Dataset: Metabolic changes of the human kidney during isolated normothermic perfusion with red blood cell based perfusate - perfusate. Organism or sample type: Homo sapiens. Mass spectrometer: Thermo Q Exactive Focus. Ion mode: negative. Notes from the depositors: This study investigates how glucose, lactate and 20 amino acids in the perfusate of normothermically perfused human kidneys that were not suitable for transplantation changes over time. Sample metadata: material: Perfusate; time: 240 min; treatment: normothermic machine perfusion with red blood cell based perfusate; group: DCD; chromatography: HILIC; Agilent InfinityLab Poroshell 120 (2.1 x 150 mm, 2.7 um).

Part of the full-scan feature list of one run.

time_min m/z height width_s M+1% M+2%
6.45 155.874 3.6e4 72 - -
6.45 89.002 5.9e4 2 - -
6.48 323.058 2.9e4 41 - -
6.49 89.002 7.0e4 2 - -
6.52 279.233 3.6e4 97 - -
6.52 263.104 2.8e4 30 - -
6.53 89.047 7.0e4 8 - -
6.55 191.107 3.8e4 228 - -
6.58 89.002 6.9e4 3 - -
6.59 151.040 4.5e4 42 - -
6.64 89.047 4.9e4 6 - -
6.65 135.045 4.7e4 273 - -
6.73 127.001 1.4e5 4 - -
6.77 89.047 5.3e4 9 - -
6.79 123.056 2.0e5 185 - -
6.81 127.001 1.7e5 12 - -
6.81 200.061 3.0e4 22 - -
6.87 257.239 4.3e4 227 - -
6.88 176.983 3.6e4 67 - -
6.90 201.057 1.0e5 44 - -
6.91 89.002 4.3e4 7 - -
6.92 156.056 2.8e4 70 - -
6.95 116.972 6.9e4 118 - -
6.95 166.835 4.6e4 36 - -
6.96 207.089 2.9e4 93 - -
6.97 89.047 3.8e4 10 - -
7.05 89.002 4.0e4 14 - -
7.06 287.082 2.8e4 38 - -
7.10 287.082 2.7e4 17 - -
7.19 111.020 9.9e4 393 - -
7.20 107.016 4.1e4 80 - -
7.21 119.000 3.0e4 26 - -
7.22 89.047 2.9e4 6 - -
7.27 248.080 3.8e4 15 - -
7.27 74.033 3.5e4 180 - -
7.27 278.077 7.2e4 43 - -
7.28 297.079 5.0e4 39 - -
7.30 71.014 1.5e5 19 - -
7.33 276.077 1.8e5 43 - -
7.34 382.955 6.1e4 40 - -
7.36 163.840 1.8e5 67 - -
7.37 165.837 1.7e5 63 - -
7.37 457.137 5.9e4 37 - -
7.37 89.002 2.9e4 18 - -
7.38 119.000 3.1e4 8 - -
7.39 140.986 8.5e4 111 - -
7.46 167.834 3.0e4 24 - -
7.47 186.100 1.4e5 2 - -
7.49 129.019 3.3e4 40 - -
7.49 151.022 3.9e4 69 - -
7.50 284.117 3.4e4 27 - -
7.51 105.019 6.8e4 86 - -
7.52 304.977 5.1e4 58 - -
7.52 127.001 2.4e5 56 - -
7.52 237.014 3.8e4 61 - -
7.53 129.019 2.9e4 2 - -
7.54 143.991 4.1e4 90 - -
7.56 138.987 3.3e4 197 - -
7.57 241.029 3.7e4 44 - -
7.58 332.084 9.7e4 79 - -
7.61 226.065 6.4e4 31 - -
7.62 395.096 2.9e4 34 - -
7.65 462.096 3.2e4 29 - -
7.67 119.070 3.0e4 10 - -
7.68 319.006 1.6e5 34 - -
7.68 279.981 1.3e5 65 23 -
7.68 321.003 5.4e4 33 - -
7.68 318.010 4.3e4 34 - -
7.68 287.082 4.0e4 25 - -
7.68 471.079 3.5e4 20 - -
7.68 277.060 3.0e4 53 - -
7.71 186.045 1.3e5 2 - -
7.71 105.989 3.5e4 62 - -
7.73 153.017 9.8e4 63 - -
7.73 232.105 3.9e4 32 - -
7.74 369.109 4.5e4 28 - -
7.74 417.228 4.0e4 7 - -
7.75 119.000 3.4e4 2 - -
7.75 214.949 3.0e4 2 - -
7.77 282.033 8.8e4 48 - -
7.77 345.028 3.1e4 42 - -
7.77 463.093 1.1e5 38 - -
7.77 190.859 8.5e4 55 - -
7.77 125.900 3.2e4 5 - -
7.79 286.059 3.2e4 31 - -
7.79 217.878 2.8e4 28 - -
7.79 105.017 1.0e5 101 - -
7.80 276.987 6.2e4 60 - -
7.81 286.025 5.1e4 69 - -
7.82 267.072 5.7e4 39 - -
7.82 114.028 4.9e4 41 - -
7.82 268.048 4.0e4 26 - -
7.82 214.948 2.8e4 26 - -
7.83 346.025 1.1e5 49 - -
7.83 244.056 1.0e5 42 - -
7.83 381.101 6.3e4 45 - -
7.83 360.122 1.3e5 37 - -
7.84 366.163 8.9e4 40 18 -
7.84 125.024 7.2e4 53 - -
7.84 117.019 6.2e4 50 - -
7.84 280.979 3.2e4 19 - -
7.84 179.120 3.0e4 35 - -
7.85 204.056 3.7e4 45 - -
7.86 221.071 4.8e4 20 - -
7.86 403.082 4.3e4 30 - -
7.86 259.039 3.8e4 36 - -
7.88 214.047 4.5e4 219 - -
7.88 265.076 3.8e4 22 - -
7.88 129.019 3.6e4 22 - -
7.88 159.939 1.4e5 137 - -
7.89 131.035 2.2e5 56 - -
7.89 95.014 2.8e4 31 - -
7.90 124.066 7.4e4 49 - -
7.90 104.021 5.3e4 97 - -
7.90 158.910 3.4e4 53 - -
7.91 205.052 1.2e5 59 - -
7.91 375.152 2.8e4 17 - -
7.91 373.153 4.7e4 30 - -
7.91 435.296 2.9e4 49 - -
7.92 441.122 3.6e4 37 - -
7.92 120.035 1.4e5 226 - -
7.92 168.089 3.2e4 33 - -
7.94 374.149 1.7e5 39 - -
7.94 547.168 1.0e5 31 - -
7.94 448.131 4.9e4 56 - -
7.94 117.049 3.0e4 40 - -
7.94 373.043 2.9e4 15 - -
7.94 329.036 2.8e4 47 - -
7.94 373.061 5.9e4 43 - -
7.94 156.912 5.8e4 83 - -
7.94 178.944 3.0e4 34 - -
7.95 321.080 1.9e5 45 - -
7.95 241.082 1.3e5 51 - -
7.95 72.993 4.3e4 54 - -
7.96 368.108 2.4e5 38 - -
7.96 249.095 2.5e5 59 10 -
7.96 85.029 8.8e4 63 - -
7.96 178.991 2.9e4 31 - -
7.97 161.935 5.1e4 132 - -
7.97 546.172 2.8e4 30 - -
7.98 185.094 8.3e4 60 - -
7.98 167.083 4.2e4 52 - -
8.00 181.060 1.5e5 37 - -
8.00 361.124 3.1e4 28 - -
8.00 149.045 2.2e5 55 - -
8.00 102.028 3.9e4 47 - -
8.01 162.049 1.0e5 52 - -
8.01 261.059 1.0e5 55 - -
8.04 166.013 1.4e5 15 - -
8.04 169.025 6.3e4 16 - -
8.05 347.084 1.1e5 11 - -
8.05 246.075 5.6e4 20 - -
8.06 147.946 3.6e4 22 - -
8.06 337.054 3.1e4 22 - -
8.07 123.027 4.3e4 96 - -
8.07 255.072 4.0e4 19 - -
8.07 168.018 1.0e5 12 - -
8.07 245.115 3.9e4 46 - -
8.09 125.900 5.0e4 3 - -
8.09 175.024 3.3e4 27 - -
8.09 189.003 3.1e4 14 - -
8.09 454.106 2.9e4 11 - -
8.09 224.979 2.9e4 11 - -
8.09 230.016 2.4e5 14 - -
8.09 123.902 1.5e5 66 - -
8.09 349.099 5.3e4 15 - -
8.09 466.142 3.6e4 55 - -
8.09 202.997 2.8e4 14 - -
8.10 266.946 6.4e4 12 - -
8.10 218.103 5.3e4 9 - -
8.12 251.998 5.6e4 12 - -
8.12 247.124 4.2e4 51 - -
8.12 249.024 3.7e4 13 - -
8.12 376.110 2.9e4 28 - -
8.13 207.139 3.4e4 258 - -
8.14 125.900 4.8e4 6 - -
8.15 237.061 3.0e4 39 - -
8.15 187.051 2.9e4 148 - -
8.16 266.088 1.1e5 32 - -
8.18 152.996 4.2e4 13 - -
8.18 75.009 1.7e5 23 - -
8.20 271.103 1.1e5 25 - -
8.21 125.900 3.9e4 8 - -
8.23 160.061 7.4e4 17 - -
8.24 116.035 5.4e4 10 - -
8.24 129.019 4.8e4 42 - -
8.24 323.096 3.6e4 19 - -
8.24 287.077 2.8e4 5 - -
8.25 229.119 2.2e5 12 - -
8.25 292.115 6.7e4 11 - -
8.25 246.074 4.1e4 2 - -
8.26 279.089 1.6e5 26 - -
8.27 207.068 6.3e4 27 - -
8.27 278.093 4.9e4 22 - -
8.27 130.051 3.0e4 18 - -
8.27 230.122 2.9e4 10 - -
8.27 328.124 9.3e4 9 - -
8.27 371.125 3.6e4 16 - -
8.28 326.109 1.0e5 9 - -
8.28 147.049 7.2e4 9 - -
8.28 245.070 1.6e5 28 - -
8.29 308.098 2.1e5 7 - -
8.29 370.124 2.1e5 23 - -
8.29 163.061 1.2e5 26 - -
8.29 361.135 1.1e5 23 - -
8.29 227.077 1.1e5 20 - -
8.29 226.065 3.6e4 18 - -
8.29 375.058 3.0e4 19 - -
8.30 129.039 7.7e4 9 - -
8.30 138.860 4.9e4 74 - -
8.31 370.140 1.7e5 18 - -
8.31 310.114 1.4e5 7 - -
8.31 376.164 9.0e4 23 - -
8.31 125.900 4.1e4 3 - -
8.31 309.102 3.2e4 6 - -
8.33 227.960 3.0e4 8 - -
8.33 181.137 2.8e4 25 - -
8.34 183.075 1.4e5 27 - -
8.34 125.900 4.0e4 4 - -
8.36 372.139 9.6e4 16 - -
8.36 246.074 7.5e4 12 - -
8.36 299.007 4.0e4 23 - -
8.36 363.150 2.9e4 16 - -
8.37 310.150 1.7e5 27 15 -
8.37 280.997 7.8e4 23 - -
8.39 203.053 7.7e4 26 - -
8.39 119.069 3.9e4 35 - -
8.39 71.014 1.7e5 1 - -
8.39 127.076 9.6e4 7 - -
8.39 263.075 6.3e4 27 - -
8.39 365.120 4.2e4 8 - -
8.39 107.016 3.1e4 106 - -
8.40 284.049 1.1e5 30 - -
8.40 215.129 5.8e4 7 - -
8.40 232.105 3.1e4 21 - -
8.41 346.150 1.1e5 17 - -
8.41 306.993 5.0e4 28 - -
8.41 125.900 3.8e4 4 - -
8.41 119.000 3.6e4 16 - -
8.41 451.158 2.9e4 17 - -
8.41 147.045 8.5e4 15 - -
8.43 312.166 6.1e4 24 - -
8.44 141.067 3.2e4 15 - -
8.44 326.088 3.0e4 8 - -
8.44 260.059 3.1e4 17 - -
8.47 119.069 3.7e4 15 - -
8.47 348.041 2.9e4 25 - -
8.48 286.048 3.1e4 8 - -
8.49 125.900 4.5e4 8 - -
8.52 119.001 3.1e4 3 - -
8.54 140.986 8.3e4 25 - -
8.56 173.045 4.5e4 11 - -
8.56 213.004 3.6e4 73 - -
8.59 125.900 3.2e4 6 - -
8.59 226.075 7.1e4 14 - -
8.62 212.089 1.1e5 21 - -
8.62 417.173 4.2e4 19 - -
8.62 125.900 3.6e4 4 - -
8.63 115.921 6.2e4 79 - -
8.63 303.085 2.9e4 21 - -
8.64 131.084 3.7e4 16 - -
8.64 346.993 2.9e4 9 - -
8.64 222.947 3.4e4 21 - -
8.65 187.072 2.2e5 23 9 -
8.65 140.986 8.7e4 16 - -
8.65 250.068 3.9e4 25 - -
8.68 96.986 6.4e4 10 - -
8.69 125.900 4.0e4 4 - -
8.70 171.077 5.6e4 28 - -
8.73 155.874 3.3e4 66 - -
8.74 344.037 2.7e4 43 - -
8.75 125.900 3.9e4 6 - -
8.75 180.957 4.2e4 93 - -
8.78 173.057 4.7e4 27 - -
8.80 98.967 1.5e5 27 - -
8.80 279.089 8.6e4 2 - -
8.81 125.900 3.2e4 7 - -
8.82 196.903 3.9e4 58 - -
8.82 186.017 3.8e4 27 - -
8.82 287.082 1.0e5 53 - -
8.83 201.113 4.5e4 19 - -
8.83 383.146 3.8e4 11 - -
8.85 116.050 2.9e4 13 - -
8.85 130.957 3.8e4 84 - -
8.85 125.900 3.7e4 7 - -
8.87 285.085 5.4e4 12 - -
8.89 490.169 6.1e4 13 25 -
8.89 299.070 5.0e4 15 - -
8.90 140.986 8.9e4 2 - -
8.90 225.062 3.2e4 28 - -
8.91 158.061 6.4e4 15 - -
8.92 144.045 3.9e4 21 - -
8.93 96.986 5.6e4 8 - -
8.94 140.986 9.1e4 7 - -
8.97 125.900 3.3e4 3 - -
8.99 119.001 2.8e4 3 - -
9.03 134.973 2.9e4 52 - -
9.04 149.047 9.9e4 19 - -
9.05 230.047 5.3e4 17 - -
9.05 244.032 3.9e4 16 - -
9.05 125.900 3.3e4 9 - -
9.07 328.107 7.2e4 19 - -
9.07 306.130 5.9e4 33 - -
9.08 150.039 9.9e4 19 - -
9.08 330.122 3.0e4 16 - -
9.09 125.900 3.1e4 7 - -
9.10 154.966 2.1e5 14 - -
9.11 140.986 9.0e4 2 - -
9.12 176.983 7.7e4 102 - -
9.12 233.021 2.8e4 14 - -
9.14 140.986 8.9e4 5 - -
9.15 214.022 5.6e4 57 - -
9.18 96.986 5.6e4 31 - -
9.21 140.986 9.1e4 3 - -
9.22 119.001 3.4e4 5 - -
9.23 243.135 8.0e4 48 - -
9.24 283.078 3.4e4 68 - -
9.25 125.900 2.8e4 5 - -
9.27 209.041 4.9e4 37 - -
9.31 185.057 8.3e4 16 - -
9.32 292.115 1.3e5 30 - -
9.33 140.986 1.0e5 6 - -
9.36 140.986 9.8e4 5 - -
9.38 119.070 3.6e4 15 - -
9.39 119.000 3.8e4 18 - -
9.41 119.069 4.1e4 3 - -
9.44 119.000 2.9e4 6 - -
9.45 276.054 9.7e4 13 - -
9.45 236.002 3.8e4 13 - -
9.45 230.122 3.5e4 35 - -
9.45 284.051 3.4e4 13 - -
9.46 467.153 2.0e5 15 27 -
9.46 489.134 4.1e4 17 - -
9.47 383.122 1.2e5 11 22 -
9.47 238.025 5.0e4 16 - -
9.47 360.129 4.2e4 16 - -
9.47 403.157 3.7e4 16 - -
9.48 265.044 2.3e5 13 - -
9.48 262.069 2.1e5 16 - -
9.48 202.048 1.1e5 18 - -
9.48 225.052 4.4e4 13 - -
9.48 218.103 3.9e4 30 - -
9.48 279.992 3.8e4 10 - -
9.48 182.070 3.5e4 11 - -
9.48 117.075 2.1e5 18 8 -
9.48 163.040 5.3e4 15 - -
9.49 215.997 3.0e4 14 - -
9.50 212.060 5.0e4 14 - -
9.50 263.073 2.7e4 14 - -
9.50 131.037 1.2e5 14 - -
9.50 198.075 1.1e5 19 - -
9.51 332.084 2.2e5 96 - -
9.51 181.063 2.9e4 6 - -
9.52 126.003 5.7e4 14 - -
9.53 140.986 9.8e4 16 - -
9.53 148.970 3.2e4 53 - -
9.54 411.093 3.6e4 10 - -
9.56 119.000 4.1e4 10 - -
9.56 180.030 3.7e4 25 - -
9.63 225.015 4.2e4 22 - -
9.63 140.972 2.8e4 11 - -
9.68 196.059 5.5e4 13 - -
9.68 157.976 4.7e4 105 - -
9.71 140.986 8.1e4 5 - -
9.71 96.986 5.0e4 9 - -
9.71 158.989 3.8e4 66 - -
9.71 171.077 3.9e4 13 - -
9.71 142.975 3.2e4 40 - -
9.72 209.004 2.9e4 28 - -
9.73 224.096 6.7e4 125 - -
9.73 153.992 4.7e4 283 - -
9.73 91.004 4.5e4 54 - -
9.73 119.000 4.3e4 10 - -
9.76 346.993 2.4e5 18 11 -
9.79 213.013 4.6e4 22 - -
9.81 154.947 5.2e4 72 - -
9.81 96.986 5.1e4 50 - -
9.82 119.069 4.3e4 7 - -
9.82 173.957 4.2e4 69 - -
9.83 140.986 8.7e4 9 - -
9.83 116.035 7.4e4 74 - -
9.85 135.030 6.8e4 7 - -
9.85 119.070 4.1e4 14 - -
9.87 101.981 4.4e4 31 - -
9.90 144.975 4.1e4 45 - -
9.90 140.973 3.2e4 2 - -
9.90 141.063 3.1e4 8 - -
9.92 232.979 7.7e4 74 - -
9.92 180.078 3.0e4 51 - -
9.93 135.030 9.7e4 5 - -
9.93 119.000 4.6e4 22 - -
9.93 140.971 3.6e4 12 - -
9.93 143.021 1.2e5 89 - -
9.94 143.991 4.4e4 37 - -
9.94 135.030 1.2e5 2 - -
9.94 123.989 6.9e4 155 - -
9.95 235.973 1.9e5 62 - -
9.95 223.020 1.6e5 35 - -
9.95 236.971 1.3e5 67 - -
9.96 119.069 4.5e4 23 - -
